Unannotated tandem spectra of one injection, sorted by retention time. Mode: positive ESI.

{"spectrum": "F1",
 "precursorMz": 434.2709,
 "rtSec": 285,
 "mz": [109.098, 123.122, 126.050, 162.020, 191.145, 217.108, 219.008, 238.191, 240.236, 241.226, 265.145, 276.093, 293.966, 305.130, 348.222, 365.276, 366.268, 373.243, 375.189, 389.234, 425.770, 431.206],
 "int": [49, 45, 54, 43, 44, 39, 38, 53, 42, 42, 55, 64, 47, 54, 45, 100, 41, 38, 40, 41, 65, 38]}

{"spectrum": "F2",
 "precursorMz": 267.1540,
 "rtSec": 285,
 "mz": [99.046, 109.102, 137.131, 151.978, 177.910, 202.840, 205.194, 208.137, 230.164, 231.166, 248.909, 249.151, 251.248],
 "int": [84, 61, 62, 49, 19, 7, 61, 57, 69, 60, 55, 55, 100]}

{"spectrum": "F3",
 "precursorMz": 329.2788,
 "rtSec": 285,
 "mz": [89.063, 91.053, 114.089, 149.062, 153.098, 167.112, 196.060, 198.120, 199.142, 207.115, 211.099, 241.232, 251.198, 277.188, 277.214, 285.144, 293.213, 296.182, 310.084, 311.188, 313.205, 329.282],
 "int": [77, 40, 47, 100, 39, 34, 33, 36, 32, 36, 34, 50, 33, 33, 46, 35, 39, 38, 41, 37, 39, 65]}

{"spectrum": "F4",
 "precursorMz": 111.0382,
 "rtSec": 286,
 "mz": [74.975, 79.015, 96.060, 99.010],
 "int": [92, 100, 65, 77]}

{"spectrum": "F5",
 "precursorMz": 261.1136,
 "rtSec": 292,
 "mz": [107.969, 161.135, 219.028, 227.157, 227.184, 232.913, 243.197, 244.208],
 "int": [52, 53, 96, 48, 55, 75, 100, 82]}

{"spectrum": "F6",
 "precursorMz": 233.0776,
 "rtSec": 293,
 "mz": [84.075, 168.942, 189.087, 215.142, 217.105, 222.102, 233.078],
 "int": [8, 27, 22, 20, 28, 48, 100]}

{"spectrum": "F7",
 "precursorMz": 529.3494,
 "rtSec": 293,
 "mz": [109.067, 140.063, 143.111, 155.089, 163.155, 167.105, 169.040, 178.090, 183.097, 184.139, 207.126, 219.131, 271.194, 273.145, 289.092, 353.226, 356.142, 405.248, 493.307, 495.292, 498.495, 529.349],
 "int": [44, 29, 30, 40, 34, 34, 33, 35, 32, 30, 30, 33, 29, 31, 30, 34, 30, 29, 41, 29, 34, 100]}

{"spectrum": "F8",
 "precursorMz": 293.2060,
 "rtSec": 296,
 "mz": [97.064, 109.102, 133.076, 148.085, 165.093, 177.129, 223.125, 226.948, 233.117, 235.130, 247.172, 250.938, 251.841, 253.820, 274.912, 275.150, 275.206, 277.181, 280.121, 283.144, 283.311],
 "int": [21, 88, 79, 44, 87, 100, 79, 63, 49, 47, 19, 84, 13, 61, 49, 60, 73, 67, 79, 97, 15]}

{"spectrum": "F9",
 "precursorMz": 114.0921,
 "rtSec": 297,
 "mz": [79.842, 114.092],
 "int": [13, 100]}

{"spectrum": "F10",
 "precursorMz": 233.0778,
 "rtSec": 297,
 "mz": [92.057, 101.092, 105.035, 132.030, 145.992, 161.019, 171.062, 175.117, 201.131, 203.078, 210.075, 213.079, 217.103, 233.077],
 "int": [21, 25, 29, 30, 16, 26, 21, 23, 43, 25, 25, 30, 30, 100]}

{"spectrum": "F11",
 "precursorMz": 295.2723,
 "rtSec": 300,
 "mz": [107.087, 121.059, 125.100, 130.053, 148.119, 151.073, 160.062, 178.080, 179.103, 199.095, 209.077, 219.953, 233.178, 237.088, 249.217, 260.210, 277.215, 277.287, 278.902, 279.191, 279.234, 280.268],
 "int": [83, 66, 78, 74, 95, 95, 66, 82, 100, 83, 86, 72, 69, 69, 57, 85, 72, 82, 55, 62, 57, 60]}

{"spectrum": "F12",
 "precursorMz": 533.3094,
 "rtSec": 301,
 "mz": [173.130, 183.135, 201.171, 211.111, 243.107, 251.160, 277.135, 288.164, 293.173, 297.196, 325.213, 458.307, 461.112, 461.894, 477.055, 485.230, 491.213, 500.269, 516.313, 518.180, 531.305, 533.304],
 "int": [49, 50, 44, 59, 62, 42, 50, 44, 44, 54, 51, 55, 48, 54, 57, 43, 48, 48, 46, 43, 75, 100]}

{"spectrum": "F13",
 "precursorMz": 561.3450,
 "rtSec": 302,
 "mz": [105.070, 125.094, 143.129, 167.069, 171.106, 173.073, 174.102, 177.055, 207.135, 249.120, 273.214, 278.165, 289.143, 301.223, 335.218, 385.237, 461.253, 462.329, 495.031, 527.288, 543.395, 559.345],
 "int": [72, 80, 100, 72, 66, 63, 57, 58, 63, 84, 68, 74, 71, 60, 67, 77, 64, 69, 76, 64, 58, 63]}

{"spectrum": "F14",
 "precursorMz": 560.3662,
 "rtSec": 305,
 "mz": [109.104, 115.094, 123.045, 134.947, 135.079, 135.120, 137.096, 231.118, 240.184, 245.011, 267.185, 345.239, 383.307, 403.242, 445.276, 490.345, 515.757, 517.157, 521.289, 524.334, 525.336, 543.329],
 "int": [62, 75, 56, 62, 59, 69, 55, 56, 56, 61, 59, 74, 65, 100, 68, 61, 63, 63, 58, 73, 96, 93]}

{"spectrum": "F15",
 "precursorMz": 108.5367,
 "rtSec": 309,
 "mz": [79.532, 97.515, 98.513],
 "int": [25, 49, 100]}

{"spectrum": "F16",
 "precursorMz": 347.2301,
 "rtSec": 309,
 "mz": [97.099, 107.085, 111.088, 121.099, 123.080, 149.066, 152.943, 185.052, 221.122, 238.118, 267.228, 277.214, 287.196, 288.201, 293.213, 305.262, 311.199, 311.227, 330.196, 336.657, 345.295, 347.230],
 "int": [29, 20, 23, 25, 32, 23, 25, 25, 21, 27, 21, 17, 22, 18, 22, 21, 18, 18, 28, 25, 19, 100]}

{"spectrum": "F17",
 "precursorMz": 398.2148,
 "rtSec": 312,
 "mz": [85.062, 93.069, 99.038, 105.037, 107.083, 130.053, 149.061, 150.063, 151.075, 172.138, 192.144, 197.122, 203.070, 209.120, 215.129, 255.110, 259.159, 296.258, 322.211, 327.154, 327.226, 354.962],
 "int": [40, 27, 43, 41, 36, 36, 54, 27, 32, 30, 36, 26, 34, 29, 100, 26, 26, 46, 29, 27, 29, 33]}

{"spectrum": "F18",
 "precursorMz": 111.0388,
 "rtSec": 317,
 "mz": [74.976, 87.007, 88.019, 96.007],
 "int": [95, 85, 100, 82]}

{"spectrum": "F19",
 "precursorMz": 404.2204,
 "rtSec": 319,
 "mz": [96.921, 99.084, 105.070, 151.112, 173.088, 193.036, 227.047, 229.149, 231.079, 241.106, 261.218, 297.196, 297.241, 331.129, 336.960, 361.097, 373.294, 385.217, 385.260, 387.198, 387.292, 388.202],
 "int": [41, 42, 32, 34, 42, 48, 29, 55, 26, 32, 31, 30, 28, 100, 35, 35, 29, 34, 27, 68, 27, 25]}

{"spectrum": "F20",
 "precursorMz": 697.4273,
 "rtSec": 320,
 "mz": [137.059, 140.071, 155.149, 165.129, 184.077, 205.132, 245.141, 281.167, 282.055, 287.145, 309.165, 337.227, 346.019, 373.232, 483.222, 489.272, 509.319, 575.168, 617.398, 651.078, 662.351, 697.426],
 "int": [26, 24, 24, 27, 28, 30, 25, 25, 26, 26, 25, 33, 26, 40, 32, 26, 67, 28, 28, 32, 32, 100]}

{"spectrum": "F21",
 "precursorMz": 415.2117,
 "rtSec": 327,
 "mz": [119.084, 120.088, 122.103, 124.119, 130.050, 139.131, 155.104, 189.117, 199.118, 201.154, 267.192, 282.709, 294.212, 302.867, 329.254, 332.291, 333.205, 349.169, 380.259, 381.232, 397.205, 413.247],
 "int": [97, 56, 100, 53, 72, 56, 70, 67, 64, 58, 61, 63, 62, 57, 81, 56, 57, 61, 76, 54, 79, 64]}

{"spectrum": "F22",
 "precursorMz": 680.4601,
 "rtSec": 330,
 "mz": [115.074, 129.095, 155.074, 191.099, 213.123, 219.105, 241.084, 267.121, 269.145, 270.144, 329.175, 357.051, 433.211, 437.193, 552.268, 552.744, 571.037, 574.358, 609.172, 638.288, 677.440, 680.467],
 "int": [53, 47, 54, 53, 56, 46, 56, 48, 53, 53, 53, 47, 100, 82, 55, 49, 46, 53, 64, 48, 48, 70]}

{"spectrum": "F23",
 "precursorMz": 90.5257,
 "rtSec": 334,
 "mz": [79.013, 88.025],
 "int": [20, 100]}

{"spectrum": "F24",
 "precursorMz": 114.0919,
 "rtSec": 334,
 "mz": [100.890, 114.090],
 "int": [3, 100]}

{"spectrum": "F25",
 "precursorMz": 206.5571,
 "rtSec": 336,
 "mz": [95.086, 99.042, 105.033, 106.036, 115.075, 160.995, 178.999, 187.211, 195.048, 196.214, 197.011, 198.008, 204.061],
 "int": [22, 20, 100, 18, 22, 26, 13, 2, 73, 6, 48, 19, 25]}

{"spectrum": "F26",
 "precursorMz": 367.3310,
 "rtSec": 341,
 "mz": [112.077, 132.092, 171.140, 175.995, 211.154, 243.141, 267.156, 287.202, 291.232, 306.278, 307.193, 307.278, 311.123, 330.272, 337.182, 346.192, 350.311, 352.154, 361.134, 365.142, 365.271, 367.330],
 "int": [34, 22, 28, 25, 21, 24, 26, 21, 25, 100, 17, 21, 23, 19, 19, 21, 35, 22, 19, 23, 19, 74]}

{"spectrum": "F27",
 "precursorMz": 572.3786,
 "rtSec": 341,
 "mz": [120.956, 125.108, 137.096, 155.111, 161.100, 187.113, 218.091, 223.175, 239.122, 241.102, 278.155, 309.164, 316.149, 337.111, 373.305, 379.266, 390.172, 439.273, 463.240, 507.197, 513.277, 553.389],
 "int": [99, 88, 97, 92, 82, 74, 79, 71, 68, 85, 82, 71, 81, 71, 78, 74, 67, 99, 83, 100, 79, 79]}

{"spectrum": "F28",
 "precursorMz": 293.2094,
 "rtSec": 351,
 "mz": [90.973, 99.082, 101.054, 108.089, 123.082, 149.130, 151.109, 161.158, 165.127, 175.145, 178.128, 207.132, 232.213, 246.969, 250.930, 253.218, 271.151, 275.224, 275.255, 277.178, 291.242, 293.210],
 "int": [40, 58, 39, 45, 42, 39, 47, 28, 50, 28, 29, 50, 56, 58, 31, 53, 19, 33, 42, 32, 100, 93]}

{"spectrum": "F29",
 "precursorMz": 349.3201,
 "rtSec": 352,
 "mz": [90.975, 117.055, 125.102, 129.068, 140.066, 155.126, 183.145, 197.150, 207.207, 251.208, 266.221, 269.148, 273.103, 277.244, 280.198, 291.243, 315.203, 325.141, 327.191, 329.207, 333.136, 349.322],
 "int": [4, 5, 4, 5, 4, 5, 4, 4, 4, 6, 5, 3, 3, 4, 4, 4, 5, 4, 5, 4, 4, 100]}

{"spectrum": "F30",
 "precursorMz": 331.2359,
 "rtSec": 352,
 "mz": [109.060, 118.140, 121.070, 140.066, 149.062, 167.105, 209.114, 225.185, 261.224, 271.207, 277.215, 280.175, 280.235, 295.229, 296.244, 297.247, 297.275, 304.152, 305.176, 316.209, 318.930, 329.177],
 "int": [37, 42, 51, 37, 100, 28, 39, 34, 34, 66, 32, 39, 33, 32, 41, 40, 43, 43, 35, 34, 31, 30]}

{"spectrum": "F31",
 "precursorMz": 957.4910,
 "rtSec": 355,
 "mz": [97.025, 127.041, 145.052, 161.133, 172.216, 183.169, 189.153, 199.157, 265.139, 267.156, 273.073, 289.133, 314.120, 334.202, 445.244, 729.982, 819.335, 845.019, 862.935, 890.089, 937.504, 954.520],
 "int": [35, 44, 36, 29, 42, 70, 29, 29, 34, 31, 32, 29, 40, 64, 100, 31, 32, 37, 34, 36, 29, 57]}

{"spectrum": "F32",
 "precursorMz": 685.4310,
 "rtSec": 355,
 "mz": [123.084, 124.121, 131.084, 171.078, 205.818, 256.299, 267.176, 277.218, 305.189, 306.222, 314.895, 319.129, 372.300, 385.272, 441.269, 465.300, 529.262, 565.294, 653.413, 669.425, 683.384, 685.428],
 "int": [30, 28, 22, 31, 26, 27, 23, 22, 22, 26, 22, 23, 27, 22, 25, 28, 27, 24, 25, 31, 24, 100]}

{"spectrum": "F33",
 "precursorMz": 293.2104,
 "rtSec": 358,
 "mz": [98.067, 108.091, 127.075, 179.068, 204.111, 213.123, 214.914, 259.200, 273.227, 273.947, 275.173, 275.204, 277.181, 277.221, 283.151, 293.209],
 "int": [37, 20, 33, 35, 19, 4, 37, 20, 41, 30, 20, 39, 21, 42, 4, 100]}

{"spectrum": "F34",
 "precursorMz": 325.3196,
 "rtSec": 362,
 "mz": [93.067, 95.084, 113.057, 123.073, 133.108, 135.113, 177.071, 199.174, 207.052, 214.923, 231.227, 251.154, 253.215, 281.292, 286.220, 291.192, 307.193, 307.264, 308.903, 323.172, 323.310, 325.321],
 "int": [9, 9, 9, 8, 11, 8, 8, 8, 9, 7, 9, 8, 7, 8, 7, 7, 10, 11, 9, 7, 13, 100]}

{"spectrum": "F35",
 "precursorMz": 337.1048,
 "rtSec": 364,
 "mz": [111.115, 139.152, 142.941, 163.112, 164.925, 169.120, 176.798, 179.063, 195.196, 208.887, 243.206, 255.035, 290.178, 303.231, 319.235, 320.288, 321.163, 335.193, 335.229, 337.105],
 "int": [39, 41, 37, 27, 37, 17, 9, 32, 32, 32, 27, 32, 23, 19, 30, 22, 21, 22, 34, 100]}

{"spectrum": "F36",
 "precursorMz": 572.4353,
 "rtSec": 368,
 "mz": [126.098, 135.076, 143.111, 199.129, 211.128, 233.079, 251.160, 272.899, 291.005, 293.285, 313.138, 345.158, 353.144, 413.223, 423.293, 500.184, 509.999, 510.848, 529.266, 537.341, 552.815, 572.439],
 "int": [34, 46, 49, 36, 33, 35, 36, 38, 36, 33, 33, 37, 46, 33, 36, 40, 33, 33, 35, 35, 34, 100]}

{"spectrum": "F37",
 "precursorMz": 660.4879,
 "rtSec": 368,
 "mz": [148.121, 184.153, 189.136, 203.177, 207.146, 239.122, 288.163, 297.240, 349.708, 365.141, 388.204, 417.322, 425.295, 453.332, 455.193, 527.320, 623.454, 624.432, 641.438, 657.369, 658.953, 660.485],
 "int": [70, 78, 84, 68, 90, 86, 77, 69, 73, 91, 74, 68, 68, 80, 68, 70, 88, 91, 68, 100, 70, 79]}

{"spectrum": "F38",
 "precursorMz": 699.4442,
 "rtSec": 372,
 "mz": [133.094, 139.077, 227.170, 246.152, 285.138, 291.158, 297.242, 301.219, 321.135, 335.178, 341.240, 385.225, 399.172, 446.175, 503.016, 521.298, 587.982, 606.413, 625.406, 654.411, 689.129, 699.442],
 "int": [17, 18, 17, 16, 18, 19, 15, 15, 22, 19, 16, 16, 28, 17, 16, 16, 15, 14, 15, 14, 21, 100]}

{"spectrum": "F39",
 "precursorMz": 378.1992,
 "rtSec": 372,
 "mz": [106.972, 127.030, 141.164, 164.147, 169.084, 211.044, 217.144, 250.940, 251.980, 253.190, 295.160, 297.240, 298.244, 298.277, 299.247, 320.152, 330.214, 341.317, 363.265, 363.291, 368.222, 371.456],
 "int": [17, 20, 14, 17, 16, 26, 18, 10, 16, 12, 15, 100, 16, 17, 14, 14, 17, 16, 20, 12, 16, 17]}

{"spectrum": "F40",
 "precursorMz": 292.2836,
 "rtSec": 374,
 "mz": [98.110, 107.068, 133.097, 139.110, 179.151, 189.158, 190.083, 214.909, 216.842, 234.022, 237.030, 255.218, 275.268, 276.272, 281.127],
 "int": [100, 69, 99, 55, 37, 70, 85, 48, 8, 46, 8, 94, 70, 82, 59]}

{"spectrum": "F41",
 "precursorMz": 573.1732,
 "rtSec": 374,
 "mz": [80.025, 95.088, 153.093, 153.127, 170.982, 184.072, 188.107, 235.158, 273.152, 287.163, 290.188, 295.126, 393.221, 457.074, 462.162, 482.943, 488.265, 492.716, 539.648, 541.319, 566.883, 573.173],
 "int": [5, 7, 5, 7, 7, 7, 6, 5, 6, 7, 6, 6, 6, 6, 6, 6, 6, 6, 6, 8, 6, 100]}

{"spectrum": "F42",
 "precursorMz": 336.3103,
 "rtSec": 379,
 "mz": [106.893, 108.876, 143.074, 151.095, 153.125, 223.131, 225.122, 261.954, 273.217, 278.218, 278.835, 293.213, 301.219, 317.164, 318.213, 319.276, 320.309, 328.194],
 "int": [10, 51, 62, 81, 62, 54, 65, 54, 51, 76, 56, 100, 56, 71, 75, 68, 51, 67]}

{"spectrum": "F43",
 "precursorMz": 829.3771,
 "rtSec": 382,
 "mz": [254.181, 336.311, 385.292, 391.080, 407.356, 423.109, 455.308, 466.252, 481.223, 487.232, 487.301, 488.240, 489.235, 490.988, 507.202, 516.304, 519.793, 531.265, 533.247, 633.306, 656.853, 692.368],
 "int": [15, 15, 24, 16, 20, 17, 18, 23, 19, 100, 26, 62, 34, 15, 18, 14, 18, 18, 15, 15, 15, 15]}

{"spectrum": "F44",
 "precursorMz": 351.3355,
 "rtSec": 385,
 "mz": [101.096, 143.994, 151.092, 154.933, 175.148, 251.006, 265.035, 292.193, 308.302, 315.217, 318.135, 331.216, 331.306, 332.302, 333.288, 333.328, 334.142, 334.327, 336.191, 349.175, 349.318, 351.337],
 "int": [10, 10, 7, 14, 11, 9, 12, 7, 9, 7, 7, 6, 8, 6, 6, 9, 3, 9, 9, 8, 6, 100]}

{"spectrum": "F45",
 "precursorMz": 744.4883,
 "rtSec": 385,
 "mz": [105.072, 124.079, 128.935, 129.012, 131.068, 175.108, 199.122, 247.204, 276.163, 301.136, 331.147, 368.829, 385.225, 389.207, 403.250, 470.335, 534.250, 669.405, 697.283, 736.453, 740.537, 744.488],
 "int": [17, 16, 18, 17, 16, 16, 16, 32, 17, 17, 18, 15, 20, 16, 16, 17, 19, 16, 17, 16, 15, 100]}

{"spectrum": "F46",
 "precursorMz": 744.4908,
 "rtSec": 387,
 "mz": [87.044, 89.063, 113.062, 117.090, 133.085, 144.077, 163.110, 171.104, 236.963, 248.204, 265.175, 331.741, 413.215, 421.267, 430.749, 433.141, 585.353, 589.883, 607.441, 735.960, 740.737, 744.495],
 "int": [38, 38, 35, 43, 69, 34, 37, 34, 31, 35, 37, 42, 35, 39, 40, 36, 34, 34, 34, 35, 35, 100]}

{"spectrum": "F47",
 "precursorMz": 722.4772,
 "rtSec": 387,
 "mz": [102.066, 119.088, 133.090, 155.099, 188.104, 203.072, 214.105, 247.209, 343.207, 353.237, 357.231, 371.240, 389.234, 395.274, 428.314, 455.715, 464.190, 465.287, 603.371, 701.404, 719.538, 722.476],
 "int": [32, 29, 80, 37, 36, 31, 32, 45, 33, 39, 32, 44, 31, 29, 34, 28, 28, 30, 31, 28, 39, 100]}

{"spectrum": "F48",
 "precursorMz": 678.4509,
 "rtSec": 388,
 "mz": [89.064, 133.087, 137.133, 142.941, 149.095, 175.097, 187.137, 221.147, 285.188, 289.694, 291.229, 324.284, 349.169, 350.212, 365.132, 460.203, 609.029, 621.296, 661.737, 672.916, 676.503, 678.454],
 "int": [21, 37, 22, 24, 39, 21, 21, 22, 20, 22, 39, 20, 20, 23, 24, 21, 23, 21, 20, 20, 20, 100]}

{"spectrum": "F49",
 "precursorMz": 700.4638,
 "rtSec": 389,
 "mz": [115.072, 146.093, 177.108, 178.170, 199.067, 247.205, 247.275, 288.923, 351.282, 397.225, 441.455, 480.953, 512.728, 513.372, 518.370, 559.335, 605.419, 621.394, 638.403, 691.978, 697.428, 700.464],
 "int": [24, 23, 26, 25, 27, 34, 24, 31, 23, 25, 27, 25, 27, 35, 24, 29, 59, 37, 26, 29, 30, 100]}

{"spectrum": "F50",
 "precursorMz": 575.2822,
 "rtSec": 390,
 "mz": [89.061, 113.131, 127.084, 131.072, 133.092, 177.112, 199.120, 239.090, 248.092, 264.162, 297.018, 334.203, 361.172, 389.937, 439.161, 473.280, 495.322, 495.389, 527.329, 572.369, 573.324, 575.282],
 "int": [30, 39, 40, 46, 29, 32, 38, 36, 30, 35, 34, 40, 32, 30, 31, 32, 45, 64, 30, 33, 50, 100]}

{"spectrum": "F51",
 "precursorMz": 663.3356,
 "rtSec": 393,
 "mz": [80.054, 85.062, 102.066, 109.100, 171.099, 239.076, 255.180, 285.087, 309.144, 444.224, 467.318, 484.228, 543.383, 544.385, 574.271, 583.384, 583.436, 584.433, 658.412, 661.380, 661.443, 663.337],
 "int": [5, 5, 5, 5, 5, 5, 5, 5, 5, 5, 5, 4, 14, 6, 5, 6, 5, 5, 5, 7, 7, 100]}

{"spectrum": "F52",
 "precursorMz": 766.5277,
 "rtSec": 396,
 "mz": [89.080, 133.085, 155.106, 183.137, 247.209, 267.150, 276.110, 282.205, 294.266, 295.191, 315.181, 374.201, 423.191, 425.123, 479.302, 597.283, 660.332, 688.565, 749.495, 763.515, 764.536, 766.532],
 "int": [43, 51, 43, 47, 49, 42, 42, 47, 43, 42, 50, 48, 46, 43, 49, 43, 46, 53, 73, 71, 44, 100]}

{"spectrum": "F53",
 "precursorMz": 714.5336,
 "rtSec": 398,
 "mz": [129.091, 167.143, 181.128, 199.117, 201.044, 245.165, 250.197, 263.142, 265.262, 277.135, 309.278, 310.290, 311.298, 321.263, 413.239, 415.254, 453.134, 477.198, 639.343, 644.177, 681.437, 714.536],
 "int": [27, 26, 26, 33, 23, 28, 25, 26, 26, 22, 100, 32, 24, 30, 26, 32, 26, 22, 22, 26, 26, 90]}

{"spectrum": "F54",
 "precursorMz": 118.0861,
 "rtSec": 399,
 "mz": [117.066, 117.090, 118.087],
 "int": [24, 11, 100]}

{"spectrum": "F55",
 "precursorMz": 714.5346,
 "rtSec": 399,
 "mz": [95.084, 133.085, 144.108, 184.072, 187.146, 291.168, 291.270, 309.279, 309.326, 311.281, 401.225, 407.236, 415.153, 451.308, 453.303, 515.269, 556.368, 696.448, 702.937, 709.620, 712.615, 714.537],
 "int": [29, 48, 32, 27, 27, 30, 29, 35, 33, 25, 25, 26, 28, 29, 26, 26, 28, 25, 26, 31, 28, 100]}

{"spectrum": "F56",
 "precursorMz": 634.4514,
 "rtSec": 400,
 "mz": [133.088, 167.105, 177.108, 194.979, 202.096, 212.036, 247.203, 253.155, 291.226, 306.072, 319.229, 338.301, 339.230, 437.363, 480.295, 493.255, 599.019, 617.430, 631.413, 631.446, 631.506, 634.447],
 "int": [90, 37, 70, 47, 45, 46, 52, 40, 54, 38, 37, 42, 44, 44, 44, 44, 50, 42, 44, 39, 40, 100]}

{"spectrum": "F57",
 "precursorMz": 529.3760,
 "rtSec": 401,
 "mz": [89.061, 117.092, 133.088, 159.111, 177.112, 178.117, 188.110, 211.133, 225.119, 291.734, 298.163, 315.750, 428.252, 428.746, 429.263, 436.760, 484.237, 513.363, 520.871, 521.393, 524.357, 526.429],
 "int": [57, 51, 98, 58, 58, 59, 61, 51, 58, 55, 57, 60, 100, 50, 57, 56, 53, 56, 95, 55, 53, 50]}

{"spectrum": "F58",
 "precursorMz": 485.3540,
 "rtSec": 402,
 "mz": [89.060, 90.066, 99.117, 133.088, 144.082, 169.193, 177.108, 195.146, 221.149, 257.249, 265.165, 269.145, 269.719, 276.156, 384.232, 393.248, 396.742, 476.843, 477.343, 477.841, 483.359, 485.354],
 "int": [90, 38, 43, 80, 35, 36, 52, 41, 74, 66, 41, 38, 40, 34, 46, 52, 36, 100, 71, 88, 39, 47]}

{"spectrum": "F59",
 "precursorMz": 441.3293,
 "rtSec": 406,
 "mz": [115.074, 135.039, 140.071, 155.097, 177.113, 199.132, 201.924, 221.141, 243.154, 254.138, 254.305, 340.191, 340.214, 340.720, 349.228, 385.186, 424.292, 429.306, 432.816, 433.315, 434.309, 435.801],
 "int": [41, 39, 83, 38, 69, 42, 38, 39, 38, 64, 43, 49, 43, 46, 100, 40, 46, 42, 43, 39, 42, 45]}

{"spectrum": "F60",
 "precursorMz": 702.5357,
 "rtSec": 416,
 "mz": [89.059, 98.103, 99.115, 116.081, 131.068, 133.085, 137.131, 178.115, 183.208, 226.951, 250.181, 297.086, 300.978, 336.315, 337.008, 371.261, 383.234, 385.174, 555.398, 593.364, 685.495, 702.537],
 "int": [27, 14, 17, 18, 15, 30, 12, 16, 12, 16, 17, 12, 13, 12, 12, 18, 13, 13, 14, 12, 24, 100]}

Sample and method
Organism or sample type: Homo sapiens
MS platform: maXis
Method: C18 positive ESI, maXis Q-TOF
Material: skin swab, Face
Time: week 9
Clinical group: healthy
Treatment: personal products resumed
Project: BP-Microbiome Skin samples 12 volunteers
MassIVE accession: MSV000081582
